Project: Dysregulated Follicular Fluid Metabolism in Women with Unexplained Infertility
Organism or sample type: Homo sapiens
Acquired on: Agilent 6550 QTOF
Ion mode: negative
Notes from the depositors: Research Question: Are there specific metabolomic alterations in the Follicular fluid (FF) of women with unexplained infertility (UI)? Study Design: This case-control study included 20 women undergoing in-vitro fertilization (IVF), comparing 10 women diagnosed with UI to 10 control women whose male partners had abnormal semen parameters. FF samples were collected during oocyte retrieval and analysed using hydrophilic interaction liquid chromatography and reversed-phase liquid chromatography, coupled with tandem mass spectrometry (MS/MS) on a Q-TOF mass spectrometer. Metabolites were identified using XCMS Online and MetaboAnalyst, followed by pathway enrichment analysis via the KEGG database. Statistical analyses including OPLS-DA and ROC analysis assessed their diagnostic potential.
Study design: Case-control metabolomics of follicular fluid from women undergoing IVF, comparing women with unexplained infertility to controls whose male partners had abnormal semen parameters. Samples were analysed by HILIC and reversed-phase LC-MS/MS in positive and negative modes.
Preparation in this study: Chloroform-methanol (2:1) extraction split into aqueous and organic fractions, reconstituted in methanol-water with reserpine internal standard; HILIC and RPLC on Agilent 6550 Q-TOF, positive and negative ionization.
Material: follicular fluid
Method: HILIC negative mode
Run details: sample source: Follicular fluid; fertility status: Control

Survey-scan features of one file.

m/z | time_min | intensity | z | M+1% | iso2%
353.073 | 12.70 | 6.1e2 | - | - | -
263.015 | 12.70 | 4.7e2 | - | - | -
371.014 | 12.70 | 3.6e2 | - | - | -
248.973 | 12.71 | 1.1e3 | - | - | -
250.995 | 12.71 | 6.1e2 | - | - | -
523.295 | 12.71 | 5.3e2 | - | - | -
151.111 | 12.73 | 5.8e2 | - | - | -
240.992 | 12.73 | 5.3e2 | - | - | -
241.012 | 12.73 | 4.8e2 | - | - | -
384.155 | 12.73 | 4.8e2 | - | - | -
126.903 | 12.73 | 3.6e2 | - | - | -
149.005 | 12.78 | 4.0e2 | - | - | -
253.826 | 12.78 | 3.8e2 | - | - | -
188.997 | 12.82 | 9.3e2 | - | - | -
123.007 | 12.82 | 5.8e2 | - | - | -
334.997 | 12.82 | 5.1e2 | - | - | -
127.003 | 12.82 | 5.0e2 | - | - | -
274.025 | 12.82 | 4.5e2 | - | - | -
335.041 | 12.82 | 4.2e2 | - | - | -
271.826 | 12.82 | 2.8e2 | - | - | -
373.015 | 12.84 | 6.3e2 | - | - | -
260.996 | 12.84 | 6.0e2 | - | - | -
230.988 | 12.84 | 5.4e2 | - | - | -
195.005 | 12.84 | 5.2e2 | - | - | -
252.996 | 12.86 | 4.8e2 | - | - | -
263.020 | 12.86 | 4.7e2 | - | - | -
304.996 | 12.86 | 4.4e2 | - | - | -
353.070 | 12.86 | 4.1e2 | - | - | -
234.004 | 12.86 | 3.8e2 | - | - | -
278.987 | 12.86 | 3.5e2 | - | - | -
177.040 | 12.86 | 3.4e2 | - | - | -
208.986 | 12.87 | 7.5e2 | - | - | -
232.986 | 12.87 | 7.1e2 | - | - | -
135.895 | 12.87 | 4.8e2 | - | - | -
539.250 | 12.87 | 3.6e2 | - | - | -
171.020 | 12.91 | 5.9e2 | - | - | -
256.820 | 12.91 | 5.1e2 | - | - | -
174.951 | 12.91 | 4.9e2 | - | - | -
103.919 | 12.91 | 4.4e2 | - | - | -
241.006 | 12.91 | 4.1e2 | - | - | -
271.227 | 12.91 | 3.4e2 | - | - | -
220.810 | 12.91 | 3.2e2 | - | - | -
130.051 | 12.91 | 3.0e2 | - | - | -
619.288 | 12.93 | 8.9e2 | - | - | -
137.026 | 12.93 | 7.9e2 | - | - | -
221.902 | 12.93 | 6.1e2 | - | - | -
176.042 | 12.93 | 5.2e2 | - | - | -
235.990 | 12.93 | 5.0e2 | - | - | -
183.028 | 12.93 | 4.0e2 | - | - | -
315.015 | 12.93 | 3.9e2 | - | - | -
142.993 | 12.97 | 9.3e2 | - | - | -
177.018 | 12.97 | 9.0e2 | - | - | -
182.984 | 12.97 | 7.4e2 | - | - | -
283.001 | 12.97 | 7.3e2 | - | - | -
156.990 | 12.97 | 5.6e2 | - | - | -
163.839 | 12.97 | 4.6e2 | - | - | -
154.990 | 12.97 | 4.4e2 | - | - | -
190.014 | 13.00 | 5.9e2 | - | - | -
307.001 | 13.00 | 5.8e2 | - | - | -
321.016 | 13.00 | 4.3e2 | - | - | -
449.254 | 13.00 | 3.3e2 | - | - | -
187.941 | 13.00 | 3.0e2 | - | - | -
161.005 | 13.02 | 9.8e2 | - | - | -
281.002 | 13.02 | 6.0e2 | - | - | -
238.050 | 13.02 | 5.3e2 | - | - | -
206.992 | 13.04 | 7.7e2 | - | - | -
242.990 | 13.04 | 7.5e2 | - | - | -
433.067 | 13.04 | 7.5e2 | - | - | -
254.046 | 13.04 | 7.3e2 | - | - | -
257.069 | 13.04 | 5.4e2 | - | - | -
110.957 | 13.04 | 4.5e2 | - | - | -
289.010 | 13.04 | 4.0e2 | - | - | -
264.990 | 13.05 | 8.5e2 | - | - | -
258.999 | 13.05 | 5.5e2 | - | - | -
633.085 | 13.05 | 3.0e2 | - | - | -
170.018 | 13.09 | 7.7e2 | - | - | -
228.991 | 13.09 | 6.0e2 | - | - | -
157.087 | 13.09 | 4.6e2 | - | - | -
211.000 | 13.09 | 4.5e2 | - | - | -
165.017 | 13.09 | 4.1e2 | - | - | -
247.016 | 13.11 | 8.4e2 | - | - | -
177.012 | 13.11 | 8.2e2 | - | - | -
135.970 | 13.11 | 7.0e2 | - | - | -
291.008 | 13.11 | 6.8e2 | - | - | -
161.841 | 13.11 | 4.6e2 | - | - | -
353.077 | 13.11 | 4.2e2 | - | - | -
127.004 | 13.12 | 8.3e2 | - | - | -
194.988 | 13.12 | 7.9e2 | - | - | -
212.999 | 13.12 | 6.3e2 | - | - | -
253.827 | 13.12 | 4.8e2 | - | - | -
222.842 | 13.12 | 4.1e2 | - | - | -
315.009 | 13.17 | 6.6e2 | - | - | -
173.005 | 13.17 | 6.0e2 | - | - | -
238.996 | 13.17 | 5.3e2 | - | - | -
289.014 | 13.17 | 4.4e2 | - | - | -
177.041 | 13.17 | 4.2e2 | - | - | -
240.994 | 13.20 | 9.2e2 | - | - | -
235.992 | 13.20 | 7.4e2 | - | - | -
166.832 | 13.20 | 7.3e2 | - | - | -
373.903 | 13.20 | 5.5e2 | - | - | -
